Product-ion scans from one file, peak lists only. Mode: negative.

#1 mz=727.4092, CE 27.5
709.418; 7
571.288; 4
556.192; 9
415.145; 31
398.138; 7
397.135; 100
305.088; 5
287.075; 4
278.221; 4
277.217; 57
270.252; 6
269.248; 65
235.083; 13
179.054; 5
171.102; 46
169.123; 23
125.023; 9
119.034; 7
113.023; 10
101.023; 21
89.023; 24
87.007; 5
85.028; 7
78.958; 5
73.028; 6
72.992; 3
71.013; 31
59.013; 64

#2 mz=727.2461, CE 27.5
727.245; 100
683.254; 19
547.179; 24
521.203; 12
503.191; 19
315.072; 27
299.129; 34
191.055; 5
187.112; 6
161.060; 6
161.044; 6
153.055; 13
153.018; 63
152.011; 69
135.044; 5
123.044; 12
119.034; 5
113.023; 10
109.028; 64
108.021; 58
101.023; 24
93.033; 4
89.023; 12
85.028; 10
83.013; 9
73.028; 26
71.013; 34
59.013; 54

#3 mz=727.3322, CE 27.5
727.334; 36
415.146; 36
397.134; 100
327.218; 14
309.209; 15
293.213; 79
291.196; 23
275.200; 14
191.055; 61
173.044; 17
163.039; 67
152.010; 22
145.029; 50
137.023; 16
135.044; 15
125.023; 16
119.049; 82
117.033; 31
113.023; 17
109.029; 21
101.023; 18
96.959; 24
89.023; 22
85.028; 20
73.028; 16
71.013; 29
61.987; 19
59.013; 97

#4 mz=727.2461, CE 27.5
727.245; 90
685.404; 9
667.393; 18
547.181; 21
503.190; 10
315.072; 24
191.055; 4
177.019; 12
161.133; 5
153.054; 10
153.018; 100
152.011; 63
135.007; 3
123.044; 12
123.007; 3
121.065; 5
119.034; 4
113.023; 12
109.028; 81
108.021; 44
101.023; 12
95.013; 5
89.023; 16
85.028; 11
83.012; 5
73.028; 5
71.013; 32
59.013; 52

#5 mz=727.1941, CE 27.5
727.194; 14
709.181; 11
623.145; 8
387.093; 16
321.083; 7
303.072; 19
217.035; 19
199.024; 39
175.024; 52
157.013; 12
145.050; 7
139.003; 16
137.023; 13
127.039; 18
115.003; 13
113.023; 20
111.008; 10
109.028; 10
103.039; 8
97.028; 25
95.013; 23
93.033; 10
87.008; 100
85.028; 64
73.028; 14
71.013; 20
69.033; 9
59.013; 43

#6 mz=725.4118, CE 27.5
59.013; 100

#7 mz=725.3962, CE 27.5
416.147; 5
415.146; 35
398.139; 6
397.135; 100
305.088; 6
287.076; 5
268.236; 5
267.233; 77
235.083; 10
179.054; 5
161.045; 4
143.034; 6
135.044; 3
125.023; 10
119.034; 8
113.023; 11
101.023; 20
97.028; 5
95.013; 4
89.023; 25
87.008; 6
85.028; 7
73.028; 5
72.992; 7
71.012; 25
61.987; 5
59.012; 43
58.005; 4

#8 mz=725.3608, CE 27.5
681.367; 14
640.363; 15
639.360; 85
622.354; 14
621.349; 99
521.330; 6
477.307; 21
459.294; 10
315.254; 8
191.055; 20
173.044; 8
143.034; 6
135.044; 7
125.023; 8
119.034; 9
113.023; 35
111.008; 6
101.023; 39
93.033; 6
89.023; 27
87.008; 9
85.028; 31
83.012; 13
73.028; 17
71.013; 68
59.013; 100
57.033; 6
55.018; 7

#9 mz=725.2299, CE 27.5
682.244; 12
681.242; 58
563.308; 21
520.192; 16
519.188; 90
389.254; 13
367.104; 10
315.124; 8
298.115; 9
297.113; 63
191.056; 40
173.045; 24
161.045; 11
143.034; 7
135.044; 60
134.036; 9
121.029; 10
113.023; 20
109.028; 10
101.023; 54
93.033; 15
91.054; 7
89.023; 12
85.028; 10
83.013; 20
73.028; 70
71.013; 63
59.013; 100

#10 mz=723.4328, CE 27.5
278.221; 9
277.217; 100
253.093; 9
235.082; 6
227.128; 9
210.121; 5
209.118; 79
163.112; 3
101.023; 3
83.049; 4
71.013; 4
59.013; 6

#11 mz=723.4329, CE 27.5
723.433; 11
463.218; 7
278.221; 10
277.217; 100
253.093; 11
235.082; 5
227.128; 25
209.118; 60
199.133; 7
183.138; 23
163.112; 3
101.023; 5
89.023; 4
71.012; 5
59.012; 7

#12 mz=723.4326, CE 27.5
723.432; 60
278.221; 11
277.217; 100
253.093; 8
235.082; 3
227.129; 5
209.118; 4
184.142; 4
183.138; 71
165.128; 10
101.023; 5
89.023; 3
71.013; 7
59.013; 7

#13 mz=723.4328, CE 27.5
278.221; 5
277.217; 46
253.093; 7
227.128; 11
210.121; 6
209.118; 100
163.112; 4
83.049; 5
59.013; 4

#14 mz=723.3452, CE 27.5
679.348; 11
638.347; 7
637.344; 63
620.335; 10
619.333; 58
519.316; 13
475.292; 32
439.270; 7
325.202; 9
191.056; 26
173.045; 13
135.044; 10
125.023; 8
119.034; 8
113.023; 24
109.028; 5
101.023; 24
99.044; 6
99.008; 7
96.959; 7
93.033; 10
89.023; 16
87.007; 8
85.028; 25
83.012; 9
73.028; 20
71.012; 50
59.013; 100

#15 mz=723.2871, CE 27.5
502.217; 6
501.213; 46
340.163; 4
339.160; 43
217.123; 18
147.044; 5
135.044; 100
121.028; 12
109.028; 12
91.054; 8

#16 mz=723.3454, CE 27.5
723.345; 100
415.146; 14
325.202; 11
308.195; 4
307.191; 45
289.181; 35
245.191; 6
213.113; 4
201.113; 4
199.133; 14
191.055; 6
139.112; 4
135.044; 4
125.096; 4
125.024; 6
123.080; 8
123.044; 5
119.034; 4
113.023; 9
101.023; 17
97.028; 4
89.023; 18
87.007; 6
85.028; 8
73.028; 5
71.013; 26
59.013; 42
57.033; 4

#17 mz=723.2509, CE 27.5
418.159; 13
417.155; 100
402.131; 6
387.107; 12
181.050; 57
166.026; 44
151.003; 14
137.023; 7
125.023; 14
101.023; 14
99.044; 27
57.033; 66

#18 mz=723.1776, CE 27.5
369.083; 36
353.088; 8
351.071; 8
195.029; 10
192.059; 4
191.055; 100
177.019; 15
173.044; 21
133.028; 12
123.044; 20
111.044; 5
93.033; 22
87.008; 6
85.028; 10
71.012; 3
67.017; 3

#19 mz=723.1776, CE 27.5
369.083; 14
353.087; 14
195.029; 20
191.055; 51
179.034; 10
177.018; 17
174.048; 4
173.045; 100
151.039; 11
137.024; 4
135.044; 9
133.029; 10
123.044; 23
111.044; 5
96.959; 4
93.033; 17
85.028; 5

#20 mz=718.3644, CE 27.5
704.666; 3
518.845; 3
415.146; 35
398.137; 9
397.135; 100
320.224; 4
305.086; 4
278.220; 8
277.217; 73
235.082; 12
229.989; 4
221.065; 4
179.056; 4
178.010; 4
161.044; 5
125.023; 11
119.034; 11
113.023; 13
101.023; 26
97.028; 5
89.023; 29
87.008; 4
85.028; 7
83.013; 5
73.028; 7
71.013; 33
59.013; 39

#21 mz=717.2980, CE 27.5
717.296; 24
538.236; 9
537.234; 58
449.202; 11
431.192; 8
270.145; 5
269.139; 100
251.129; 6
225.149; 4
209.118; 28
207.138; 11
191.055; 8
152.011; 3
137.024; 4
135.044; 4
121.029; 4
119.034; 5
113.023; 9
109.028; 4
101.023; 10
99.044; 9
96.959; 5
89.023; 15
85.028; 5
73.028; 5
72.992; 4
71.013; 21
59.013; 76

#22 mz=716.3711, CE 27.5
61.987; 100

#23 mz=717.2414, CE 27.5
717.242; 62
658.224; 5
657.219; 18
602.164; 4
600.217; 9
599.214; 31
598.204; 4
572.192; 3
571.186; 11
568.192; 3
567.190; 10
544.155; 7
513.176; 5
511.160; 8
510.154; 4
497.144; 10
496.137; 12
59.013; 100

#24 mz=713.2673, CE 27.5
575.233; 4
191.056; 4
137.023; 100
101.023; 4
93.033; 65
89.023; 5
71.013; 5
59.013; 8

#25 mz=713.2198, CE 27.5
359.125; 24
353.088; 15
341.113; 8
328.102; 5
327.099; 57
309.088; 23
297.088; 5
251.043; 5
219.051; 4
219.017; 14
192.059; 3
191.055; 100
187.027; 23
160.039; 8
85.028; 6
65.997; 4

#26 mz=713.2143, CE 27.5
371.097; 6
341.109; 6
221.066; 12
161.045; 4
124.048; 4
123.044; 100
95.049; 3
71.013; 6
59.013; 20

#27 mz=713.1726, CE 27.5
353.087; 5
327.098; 5
313.072; 19
270.085; 4
269.082; 62
191.055; 20
179.034; 3
159.044; 18
148.048; 3
147.044; 100
146.037; 10
145.029; 11
135.044; 7
129.034; 9
123.044; 3
121.028; 4
119.049; 6
109.028; 29
59.013; 15

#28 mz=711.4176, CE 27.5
711.417; 14
670.410; 12
669.407; 64
652.399; 17
651.396; 94
507.354; 14
489.343; 12
345.301; 7
161.045; 4
143.034; 5
125.023; 5
119.034; 11
113.023; 29
101.023; 34
99.008; 5
95.013; 6
89.023; 28
87.008; 5
85.028; 27
83.013; 9
73.028; 10
72.992; 4
71.013; 60
59.013; 100
57.033; 8
55.018; 4

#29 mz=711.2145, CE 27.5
505.097; 5
387.144; 5
311.114; 4
301.035; 5
300.028; 6
271.024; 3
269.103; 5
191.055; 5
101.023; 3
71.013; 4
59.013; 100

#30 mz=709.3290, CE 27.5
528.198; 4
277.129; 9
267.066; 4
235.118; 20
191.056; 14
173.045; 4
161.044; 5
113.023; 5
101.023; 11
96.959; 5
85.028; 7
73.028; 5
71.013; 10
59.013; 100

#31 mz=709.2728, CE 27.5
709.273; 68
692.266; 23
691.261; 100
673.251; 8
665.120; 8
649.249; 21
528.195; 25
527.191; 85
526.181; 9
512.168; 13
454.162; 9
438.168; 10
412.187; 10
388.128; 11
387.118; 7
386.114; 15
366.144; 7
362.152; 8
338.187; 9
327.099; 8
293.093; 8
283.109; 8
283.025; 9
227.119; 9
213.103; 7
191.056; 10
122.060; 18
59.012; 8

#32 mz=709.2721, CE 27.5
488.201; 14
487.198; 100
326.148; 7
325.145; 72
215.108; 8
204.110; 5
203.107; 85
191.056; 6
189.091; 43
177.091; 17
152.011; 4
148.052; 6
147.044; 18
135.044; 97
134.036; 9
121.028; 39
109.028; 14
108.021; 3
93.033; 5
91.054; 10
59.013; 7

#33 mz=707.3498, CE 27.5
707.350; 100
545.191; 3
309.207; 8
291.196; 18
191.055; 17
173.045; 6
171.102; 26
137.096; 12
137.024; 5
135.044; 7
125.023; 3
119.049; 6
119.034; 2
113.023; 5
109.028; 4
101.023; 15
97.065; 3
96.959; 10
93.033; 7
89.023; 8
87.007; 7
85.028; 8
73.028; 7
71.049; 9
71.013; 19
69.033; 2
59.013; 19
57.033; 4

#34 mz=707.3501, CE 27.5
707.348; 7
415.146; 27
397.135; 13
383.186; 5
310.210; 8
309.207; 100
291.197; 18
221.155; 3
211.133; 4
197.118; 19
195.138; 5
191.056; 8
179.071; 3
179.055; 5
161.060; 6
135.044; 4
125.023; 4
119.034; 4
113.023; 7
111.081; 6
101.023; 11
97.028; 4
89.023; 15
87.008; 4
85.028; 5
73.028; 4
71.012; 17
59.013; 26

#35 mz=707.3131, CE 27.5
277.129; 8
235.118; 20
161.045; 4
113.023; 4
101.023; 9
85.028; 5
73.028; 4
71.013; 8
59.013; 100

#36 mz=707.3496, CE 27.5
707.352; 6
415.146; 32
397.135; 21
310.210; 9
309.207; 100
291.197; 19
235.082; 4
211.134; 5
197.118; 39
179.055; 4
169.122; 4
125.024; 3
119.034; 4
113.023; 7
111.080; 8
101.023; 12
97.028; 4
89.023; 17
87.007; 4
85.028; 5
73.028; 3
71.013; 18
59.013; 26

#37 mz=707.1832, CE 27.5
707.182; 20
533.129; 7
515.113; 4
359.079; 3
353.088; 18
242.058; 3
192.059; 4
191.055; 100
179.034; 13
173.045; 15
161.024; 5
135.044; 17
111.044; 3
109.028; 4
93.033; 11
87.007; 3
85.028; 10
59.013; 3

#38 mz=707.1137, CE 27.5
96.959; 100

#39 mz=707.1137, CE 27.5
96.959; 100

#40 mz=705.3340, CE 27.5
501.177; 5
415.146; 21
397.135; 26
339.126; 5
307.192; 8
290.184; 8
289.181; 100
245.192; 4
235.082; 5
191.056; 11
179.055; 5
177.091; 15
173.045; 8
161.023; 14
135.044; 16
125.023; 5
119.034; 5
113.023; 9
109.065; 9
101.023; 16
96.959; 8
93.033; 7
89.023; 25
87.008; 8
85.028; 8
73.028; 6
71.012; 23
59.013; 32

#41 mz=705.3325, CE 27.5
607.258; 12
415.146; 39
397.136; 42
379.121; 43
307.192; 100
289.181; 61
263.202; 9
245.190; 11
227.129; 12
225.113; 9
209.118; 35
207.102; 18
191.055; 18
181.123; 10
135.044; 27
125.023; 11
119.034; 16
113.023; 20
109.065; 9
101.023; 37
97.028; 9
89.023; 45
87.008; 12
85.028; 14
83.013; 12
73.028; 10
71.012; 52
59.013; 81

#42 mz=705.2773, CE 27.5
629.264; 3
350.144; 8
349.140; 100
334.117; 6
331.130; 5
316.106; 4
290.127; 9
275.104; 13
272.117; 14
259.109; 9
257.093; 25
255.114; 4
244.121; 6
243.113; 10
229.097; 6
191.056; 3
119.049; 3
101.023; 4
71.013; 4
59.013; 8

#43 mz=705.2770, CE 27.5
543.223; 12
501.213; 12
483.202; 9
340.163; 4
339.160; 49
217.123; 20
159.044; 5
147.044; 6
136.048; 4
135.044; 100
121.028; 13
109.028; 13
91.054; 9
59.013; 4

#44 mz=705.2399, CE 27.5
544.191; 12
543.187; 73
322.116; 7
321.113; 60
315.124; 8
201.055; 5
191.055; 4
157.065; 5
135.044; 11
120.052; 5
119.049; 100
113.023; 4
101.023; 17
96.959; 4
89.023; 4
85.028; 3
83.013; 7
73.028; 24
71.013; 20
59.013; 28

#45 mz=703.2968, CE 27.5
478.179; 5
477.177; 44
402.132; 4
316.128; 4
315.124; 36
225.113; 10
207.103; 4
193.086; 19
191.055; 7
175.076; 9
163.076; 4
160.052; 3
153.018; 3
148.052; 5
135.044; 100
127.039; 4
121.029; 10
113.023; 5
109.028; 16
101.023; 6
96.959; 5
93.034; 4
91.054; 7
89.023; 5
85.028; 5
71.013; 9
59.013; 20

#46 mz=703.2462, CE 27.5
703.241; 100
671.172; 8
653.157; 2
541.193; 14
524.182; 3
523.181; 27
479.193; 8
315.069; 2
225.113; 4
191.055; 4
181.123; 5
153.018; 37
152.011; 73
151.039; 3
135.007; 3
123.008; 3
121.028; 2
113.023; 4
109.028; 38
108.021; 72
101.023; 7
95.013; 5
93.033; 3
89.023; 9
85.028; 8
73.028; 3
71.013; 16
59.013; 26

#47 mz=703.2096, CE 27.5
339.072; 32
219.030; 5
201.019; 4
178.022; 4
177.019; 100
133.029; 6
109.028; 4
101.023; 5
73.028; 6
71.013; 4
59.013; 14

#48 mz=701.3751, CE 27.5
701.376; 100
683.365; 9
521.312; 4
351.217; 5
231.123; 48
218.111; 4
217.108; 97
191.056; 6
187.097; 33
179.107; 8
167.107; 5
163.076; 7
153.091; 34
150.068; 21
149.096; 9
145.050; 8
141.091; 5
138.068; 9
135.080; 14
123.081; 22
109.065; 16
109.029; 5
99.044; 7
97.065; 8
89.023; 6
71.013; 6
59.013; 12
57.033; 6

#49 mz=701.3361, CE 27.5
701.335; 6
679.297; 7
666.320; 4
665.315; 10
405.100; 3
389.105; 7
388.094; 4
387.091; 15
373.112; 10
372.099; 3
371.096; 8
322.050; 8
291.196; 8
117.927; 3
116.927; 51
115.920; 77
100.932; 4
100.925; 4
99.925; 100
98.955; 4
96.959; 9

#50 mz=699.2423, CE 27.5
699.241; 55
655.405; 5
502.216; 10
501.213; 77
340.163; 6
339.160; 64
217.123; 17
191.055; 11
177.092; 4
173.045; 4
167.034; 7
159.044; 4
153.018; 4
152.011; 6
147.044; 5
137.023; 9
135.080; 10
135.044; 100
121.028; 12
109.029; 14
101.023; 6
96.959; 8
93.033; 6
91.054; 8
89.023; 3
85.028; 4
71.013; 8
59.013; 46

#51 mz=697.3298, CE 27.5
697.323; 8
653.339; 29
517.302; 5
474.280; 12
473.276; 96
457.283; 9
431.264; 10
191.055; 18
153.018; 8
152.011; 7
135.044; 10
119.049; 6
119.034; 10
113.023; 18
109.028; 10
108.021; 6
101.023; 27
99.044; 20
96.959; 5
93.033; 5
89.023; 28
87.007; 6
85.028; 20
83.013; 9
73.028; 10
72.992; 6
71.013; 49
59.013; 100

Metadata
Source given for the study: Morus alba
Acquired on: Q Exactive
Data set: Reference metabolome of Morus alba, several tissues, redundant spectra removed
